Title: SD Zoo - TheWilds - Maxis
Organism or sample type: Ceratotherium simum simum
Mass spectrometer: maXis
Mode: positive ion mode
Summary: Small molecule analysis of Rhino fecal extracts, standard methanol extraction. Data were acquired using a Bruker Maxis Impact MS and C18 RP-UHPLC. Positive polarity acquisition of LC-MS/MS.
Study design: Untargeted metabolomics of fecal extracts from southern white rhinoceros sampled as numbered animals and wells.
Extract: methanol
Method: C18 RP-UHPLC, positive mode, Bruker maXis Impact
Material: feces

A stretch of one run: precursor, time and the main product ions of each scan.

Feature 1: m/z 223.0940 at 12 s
98.9780 [17]
108.9632 [36]
126.9728 [34]
135.0005 [24]
144.9830 [37]
154.9676 [30]
162.9937 [100]
163.9946 [35]
164.9923 [28]
172.9787 [23]
190.9880 [51]
192.9861 [17]
218.9822 [51]
219.9852 [25]

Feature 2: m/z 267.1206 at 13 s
138.9729 [16]
154.9678 [20]
162.9939 [40]
164.9918 [15]
172.9779 [17]
182.9625 [32]
190.9883 [57]
191.9896 [20]
192.9870 [21]
200.9723 [43]
202.9706 [15]
218.9832 [100]
219.9845 [37]
220.9818 [42]

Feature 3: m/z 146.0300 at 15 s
84.0451 [23]
84.0815 [11]
98.0955 [7]
108.0811 [4]
120.9525 [4]
126.0928 [8]
133.9826 [4]
138.9647 [13]
142.9859 [10]
143.9671 [4]
144.1022 [100]

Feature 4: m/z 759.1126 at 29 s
121.0642 [18]
122.0719 [3]
138.0912 [28]
540.0090 [4]
622.0289 [100]
623.0344 [14]
624.0197 [3]

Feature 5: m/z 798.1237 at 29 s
160.0763 [100]
161.0786 [12]
177.1021 [16]
178.1077 [2]
622.0347 [14]

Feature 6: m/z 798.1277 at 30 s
160.0759 [100]
161.0799 [9]
177.1027 [16]
178.1050 [3]
622.0260 [15]
644.0052 [2]

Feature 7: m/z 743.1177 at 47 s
105.0699 [19]
106.0719 [3]
122.0957 [12]
540.0061 [6]
540.9930 [2]
622.0284 [100]
623.0304 [14]
624.0427 [2]

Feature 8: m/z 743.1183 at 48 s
105.0684 [13]
106.0735 [5]
122.0981 [16]
123.0997 [4]
477.9887 [3]
540.0003 [4]
558.0049 [2]
622.0292 [100]
623.0332 [19]

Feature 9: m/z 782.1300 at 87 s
144.0806 [100]
145.0851 [11]
161.1053 [23]
162.1087 [2]
622.0315 [18]
623.0323 [4]

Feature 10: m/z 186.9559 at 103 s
89.0400 [7]
116.0499 [32]
144.0451 [35]
162.0553 [100]

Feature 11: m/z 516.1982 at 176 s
148.0755 [6]
166.0481 [4]
208.0984 [6]
270.1120 [4]
295.1089 [10]
311.0856 [3]
313.1190 [100]
314.1208 [21]
321.0887 [3]
339.0963 [17]
340.0967 [4]
454.1977 [6]
455.1868 [4]
514.2903 [3]

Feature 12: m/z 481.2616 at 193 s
84.0819 [8]
110.0693 [10]
154.0864 [6]
156.0759 [7]
162.0555 [10]
176.0810 [5]
211.1442 [5]
223.0675 [5]
225.0897 [6]
267.1251 [5]
324.0833 [10]
389.1048 [7]
465.1652 [6]
481.2611 [100]

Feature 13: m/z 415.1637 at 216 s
171.0331 [5]
189.0455 [4]
209.0493 [13]
227.0589 [49]
228.0602 [4]
245.0694 [100]
246.0729 [8]
263.0796 [80]
264.0837 [8]
281.0912 [6]
413.2509 [2]
415.1634 [7]

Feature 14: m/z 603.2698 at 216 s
227.0593 [21]
228.0634 [2]
245.0696 [36]
246.0729 [3]
263.0803 [67]
264.0836 [6]
265.0830 [2]
281.0894 [5]
415.1633 [100]
416.1684 [20]
417.1704 [6]
433.1735 [6]

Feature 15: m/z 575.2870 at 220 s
265.1307 [13]
309.1246 [79]
310.1308 [43]
311.1405 [75]
312.1465 [40]
313.1580 [9]
321.0916 [8]
434.2062 [9]
450.2018 [100]
451.2068 [35]
452.2210 [38]
453.2190 [14]
572.0248 [8]
575.2864 [23]

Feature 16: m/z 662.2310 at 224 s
249.0942 [3]
253.0843 [2]
267.1012 [21]
268.1051 [4]
285.1136 [2]
295.0970 [100]
296.1002 [21]
297.1049 [2]
313.1072 [12]

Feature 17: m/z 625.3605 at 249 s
393.9700 [4]
413.9779 [2]
455.9871 [2]
468.2505 [4]
475.9958 [3]
477.9907 [5]
540.0057 [12]
541.0096 [3]
558.0181 [4]
593.3307 [3]
622.0288 [100]
623.0319 [25]

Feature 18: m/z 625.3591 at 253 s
331.9541 [2]
393.9691 [3]
413.9787 [2]
455.9878 [3]
468.2499 [3]
475.9967 [3]
477.9892 [6]
540.0061 [13]
541.0084 [3]
558.0173 [4]
593.3327 [3]
622.0285 [100]
623.0322 [24]

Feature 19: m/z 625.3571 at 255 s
393.9702 [3]
455.9859 [2]
475.9927 [2]
477.9875 [5]
540.0060 [12]
541.0076 [2]
558.0181 [4]
622.0287 [100]
623.0309 [24]

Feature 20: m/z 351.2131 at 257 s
109.1017 [4]
121.0637 [3]
171.1175 [4]
293.1412 [5]
305.0923 [16]
306.0984 [4]
319.0717 [12]
331.1038 [6]
333.0875 [86]
334.0893 [24]
335.0960 [5]
349.1182 [100]
349.1989 [9]
351.2161 [12]

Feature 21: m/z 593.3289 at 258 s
208.0965 [20]
260.0906 [11]
261.1222 [18]
299.1748 [84]
300.1831 [100]
301.1862 [13]
345.1806 [31]
424.2600 [12]
452.2175 [10]
468.2116 [37]
469.2603 [22]
470.2660 [54]
591.3168 [12]
593.3311 [46]

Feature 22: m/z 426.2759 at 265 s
86.0958 [10]
103.1231 [9]
109.1029 [7]
180.1027 [7]
195.1019 [8]
237.1087 [7]
272.1506 [10]
291.1951 [9]
300.1844 [13]
301.1916 [100]
302.1964 [19]
393.3127 [15]
411.3199 [29]
426.2766 [55]

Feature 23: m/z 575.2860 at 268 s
122.0595 [10]
140.0705 [54]
148.0752 [45]
149.0796 [7]
287.1393 [100]
288.1434 [22]
289.1538 [38]
290.1573 [11]
392.1978 [8]
434.2094 [27]
435.2133 [22]
436.2205 [9]
572.4319 [6]
575.2913 [19]

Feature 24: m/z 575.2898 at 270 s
140.0696 [22]
148.0757 [40]
241.1684 [10]
243.1860 [17]
255.1868 [100]
256.1881 [18]
287.1361 [29]
289.1562 [10]
390.2553 [9]
434.2123 [10]
435.2102 [10]
555.2966 [30]
556.3011 [11]
573.3024 [46]

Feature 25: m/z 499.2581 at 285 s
123.0414 [4]
251.0941 [7]
257.1050 [3]
267.1207 [5]
269.1065 [44]
270.1041 [4]
287.1158 [55]
288.1216 [7]
305.1270 [100]
306.1351 [11]
323.1396 [11]
324.1435 [4]
497.2793 [4]
499.2577 [17]

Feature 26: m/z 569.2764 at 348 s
123.0428 [14]
137.0603 [9]
179.0650 [7]
179.1042 [6]
197.0795 [11]
209.0798 [6]
235.1285 [7]
269.1376 [6]
311.1455 [7]
523.2402 [7]
529.2512 [5]
567.2647 [7]
567.3531 [6]
569.2768 [100]

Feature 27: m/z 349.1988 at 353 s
123.0386 [6]
161.0985 [5]
171.0354 [5]
293.1367 [8]
347.2103 [7]
349.1975 [100]

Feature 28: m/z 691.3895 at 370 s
123.0418 [4]
137.0567 [3]
193.0841 [3]
237.1091 [3]
335.1981 [3]
379.1839 [3]
407.1855 [4]
506.2596 [5]
578.3134 [4]
619.3217 [12]
620.3333 [5]
689.3652 [4]
691.3889 [100]

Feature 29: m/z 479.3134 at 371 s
123.0427 [10]
123.0799 [9]
139.0087 [4]
175.1487 [4]
179.1056 [5]
187.1477 [4]
195.0955 [8]
235.1269 [4]
237.1066 [5]
253.1104 [5]
277.1384 [4]
295.1546 [8]
477.3192 [5]
479.3144 [100]

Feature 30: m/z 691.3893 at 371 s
124.0459 [5]
183.0625 [5]
209.0780 [5]
329.1596 [6]
363.1795 [4]
371.1703 [6]
374.1326 [5]
383.1700 [6]
385.1812 [6]
506.2409 [4]
619.3322 [15]
620.3461 [9]
689.3662 [6]
691.3891 [100]

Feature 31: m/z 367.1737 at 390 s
97.0661 [6]
121.0615 [8]
123.0801 [5]
137.0996 [5]
139.0098 [5]
165.0513 [5]
167.0735 [5]
237.1150 [7]
312.0588 [5]
347.2565 [20]
348.2587 [5]
365.1338 [5]
365.2057 [6]
365.2689 [100]

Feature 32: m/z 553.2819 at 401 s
123.0410 [3]
223.0954 [2]
271.1161 [2]
283.1110 [2]
465.2305 [4]
495.2763 [2]
521.2520 [3]
523.2703 [17]
524.2737 [4]
525.2795 [5]
535.2738 [3]
551.2658 [12]
551.3477 [3]
553.2817 [100]

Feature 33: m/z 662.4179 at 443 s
222.1115 [4]
263.1359 [2]
335.1979 [3]
336.1992 [2]
462.2549 [10]
476.2738 [15]
477.2740 [2]
534.3112 [4]
548.3288 [6]
589.3580 [40]
590.3605 [13]
591.3660 [3]
605.3525 [3]
662.4173 [100]

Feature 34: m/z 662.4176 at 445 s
222.1097 [5]
277.1503 [2]
335.1947 [3]
377.2035 [3]
462.2584 [8]
476.2737 [20]
477.2790 [5]
534.3115 [5]
543.3554 [2]
548.3329 [6]
589.3578 [49]
590.3629 [16]
591.3638 [4]
662.4191 [100]

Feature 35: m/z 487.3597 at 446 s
109.1029 [4]
123.0415 [14]
133.1010 [9]
137.0582 [5]
195.0951 [5]
209.0841 [6]
223.1003 [5]
485.3018 [5]
485.3627 [8]
487.3607 [100]

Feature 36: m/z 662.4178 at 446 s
222.1087 [6]
263.1371 [3]
277.1542 [3]
335.1960 [3]
377.2074 [3]
462.2576 [11]
463.2618 [3]
476.2740 [19]
477.2763 [5]
534.3152 [5]
548.3301 [7]
589.3594 [46]
590.3623 [13]
662.4188 [100]

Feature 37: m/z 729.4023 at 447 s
223.0929 [6]
389.2045 [36]
390.2092 [8]
488.2723 [35]
489.2707 [10]
520.3292 [8]
589.3590 [6]
611.3350 [20]
612.3403 [6]
661.4156 [100]
662.4163 [38]
663.4233 [14]
683.4011 [30]
684.3948 [10]

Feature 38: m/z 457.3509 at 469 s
121.0624 [12]
123.0430 [24]
123.0818 [9]
137.0560 [11]
181.0806 [17]
197.0806 [10]
209.0772 [15]
237.1060 [8]
267.1205 [13]
269.1332 [10]
295.1502 [7]
329.1646 [8]
455.2259 [10]
457.3521 [100]

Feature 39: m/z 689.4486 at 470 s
123.0400 [10]
137.0570 [6]
197.0786 [5]
209.0806 [10]
251.1292 [5]
283.1154 [5]
385.1815 [10]
387.1924 [5]
399.1952 [5]
490.2921 [6]
603.3830 [9]
604.3690 [6]
687.4238 [6]
689.4451 [100]

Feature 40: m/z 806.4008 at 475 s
197.0803 [8]
283.1120 [5]
295.1516 [6]
369.1873 [5]
387.1913 [7]
645.3101 [6]
806.3942 [100]

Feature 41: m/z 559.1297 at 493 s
123.0422 [9]
137.0554 [4]
181.0835 [10]
193.0818 [5]
225.0500 [5]
237.1082 [7]
251.1256 [4]
253.1365 [6]
267.1257 [5]
269.1414 [4]
295.1520 [6]
311.1465 [5]
313.1671 [6]
559.1324 [100]

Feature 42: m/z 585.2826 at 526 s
123.0410 [100]
179.0669 [33]
181.0818 [33]
193.0834 [38]
195.0972 [38]
197.0782 [49]
209.0797 [42]
223.0928 [41]
235.1291 [40]
237.1071 [63]
253.1004 [36]
255.1214 [58]
267.1194 [69]
329.1587 [27]

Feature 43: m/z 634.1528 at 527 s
123.0398 [16]
137.0560 [13]
158.9646 [7]
197.0775 [15]
209.0757 [7]
235.1309 [11]
237.1087 [8]
255.1217 [10]
269.1327 [7]
295.1528 [14]
307.1489 [7]
309.1629 [7]
329.1606 [18]
634.1487 [100]

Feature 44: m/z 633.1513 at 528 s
123.0412 [15]
137.0590 [9]
181.0838 [5]
195.0977 [4]
197.0775 [6]
209.0768 [5]
253.1366 [4]
255.1239 [5]
309.1648 [7]
311.1486 [4]
313.1579 [5]
329.1595 [7]
357.0691 [6]
633.1488 [100]

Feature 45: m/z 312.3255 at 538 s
74.0605 [5]
97.0636 [5]
97.1010 [5]
100.0741 [4]
102.0913 [9]
121.0625 [4]
121.0997 [7]
123.0418 [10]
181.0835 [12]
183.0651 [6]
223.0949 [4]
237.1088 [9]
253.1380 [6]
312.3242 [100]

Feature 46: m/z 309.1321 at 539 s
83.0868 [45]
95.0855 [45]
102.0906 [52]
116.1077 [34]
123.0408 [79]
181.0859 [45]
209.1167 [41]
221.1109 [40]
237.1136 [34]
249.1050 [55]
251.1236 [53]
253.1422 [49]
307.1474 [100]
309.1333 [75]

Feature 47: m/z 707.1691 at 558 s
123.0428 [4]
137.0560 [4]
193.0817 [4]
211.0963 [3]
237.1080 [7]
251.1248 [4]
255.1240 [3]
269.1386 [4]
295.1548 [4]
311.1491 [5]
329.1534 [4]
355.0709 [3]
379.1693 [4]
707.1716 [100]

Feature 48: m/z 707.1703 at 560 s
123.0411 [6]
137.0550 [7]
181.0838 [11]
193.0834 [6]
197.0785 [8]
211.0910 [6]
223.0948 [7]
255.1216 [18]
271.1140 [6]
329.1615 [6]
369.1858 [10]
381.1884 [6]
705.3770 [10]
707.1681 [100]

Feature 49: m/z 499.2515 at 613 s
123.0420 [100]
137.0571 [46]
179.0681 [34]
181.0835 [59]
195.0990 [57]
197.0765 [37]
209.0779 [42]
235.1315 [33]
237.1091 [62]
251.1244 [28]
255.1193 [38]
295.1519 [52]
309.1659 [33]
369.1934 [30]

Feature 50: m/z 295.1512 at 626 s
90.9784 [19]
123.0415 [29]
137.0583 [10]
179.0671 [100]
180.0741 [11]
181.0822 [12]
195.0972 [24]
235.0943 [14]
235.1302 [15]
237.1080 [96]
238.1125 [15]
293.1387 [16]
293.1702 [16]
295.1501 [34]

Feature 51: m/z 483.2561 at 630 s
123.0413 [92]
177.0873 [33]
179.0672 [43]
181.0817 [60]
193.0844 [40]
195.1008 [38]
197.0772 [32]
209.0771 [34]
223.0926 [45]
237.1098 [100]
255.1215 [32]
295.1519 [65]
351.1807 [35]
483.2579 [39]

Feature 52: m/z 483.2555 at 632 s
123.0411 [100]
137.0570 [29]
177.0876 [30]
179.0690 [33]
181.0828 [77]
193.0825 [39]
195.0991 [52]
209.0787 [41]
221.1152 [39]
223.0930 [45]
237.1089 [89]
295.1511 [64]
311.1463 [30]
483.2546 [36]

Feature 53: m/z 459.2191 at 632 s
121.0630 [26]
123.0415 [100]
137.0565 [44]
165.0522 [26]
179.0659 [21]
181.0836 [55]
183.0629 [33]
193.0835 [26]
195.0969 [24]
197.0788 [41]
237.1103 [41]
255.1191 [70]
269.1378 [35]
457.2436 [23]

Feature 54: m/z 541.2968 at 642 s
123.0414 [100]
179.1031 [23]
181.0836 [72]
195.0978 [31]
200.9519 [21]
209.0781 [32]
223.0933 [32]
235.1303 [30]
237.1114 [49]
295.1532 [55]
351.1741 [21]
353.1915 [22]
539.2745 [31]
541.2968 [34]

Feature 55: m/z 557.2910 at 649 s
123.0411 [100]
137.0571 [43]
158.9642 [42]
181.0835 [88]
195.0988 [70]
197.0790 [39]
209.0743 [45]
223.0935 [30]
237.1109 [76]
255.1204 [47]
295.1531 [50]
311.1476 [59]
555.2820 [41]
557.2917 [43]

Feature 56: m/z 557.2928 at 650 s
123.0423 [100]
137.0571 [42]
179.0676 [32]
181.0837 [82]
195.0989 [39]
197.0786 [32]
211.0934 [34]
235.1302 [44]
237.1108 [60]
251.1254 [36]
255.1196 [44]
295.1514 [56]
311.1443 [35]
557.2923 [40]

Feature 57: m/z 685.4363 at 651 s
123.0415 [9]
137.0566 [5]
195.1004 [4]
197.0795 [5]
221.1160 [4]
237.1088 [4]
251.1246 [5]
255.1204 [8]
267.1204 [4]
311.1452 [5]
323.1474 [4]
325.1623 [6]
329.1602 [8]
685.4372 [100]

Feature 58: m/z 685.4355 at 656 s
123.0414 [2]
137.0553 [1]
181.0836 [1]
195.0996 [1]
197.0779 [1]
209.0782 [2]
226.9488 [1]
237.1102 [1]
255.1198 [1]
295.1510 [1]
323.1453 [1]
329.1564 [2]
369.1883 [1]
685.4353 [100]

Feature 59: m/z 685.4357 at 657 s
123.0410 [3]
137.0575 [2]
181.0828 [2]
195.0994 [2]
197.0780 [2]
226.9518 [2]
237.1104 [3]
255.1200 [3]
267.1177 [2]
309.1676 [1]
329.1552 [2]
381.1866 [1]
385.1847 [1]
685.4359 [100]

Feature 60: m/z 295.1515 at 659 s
90.9767 [32]
123.0407 [18]
158.9641 [16]
179.0672 [95]
180.0718 [18]
195.0991 [25]
221.1145 [9]
223.0932 [8]
235.0962 [13]
235.1312 [13]
237.1086 [100]
238.1148 [14]
293.1372 [16]
295.1518 [23]
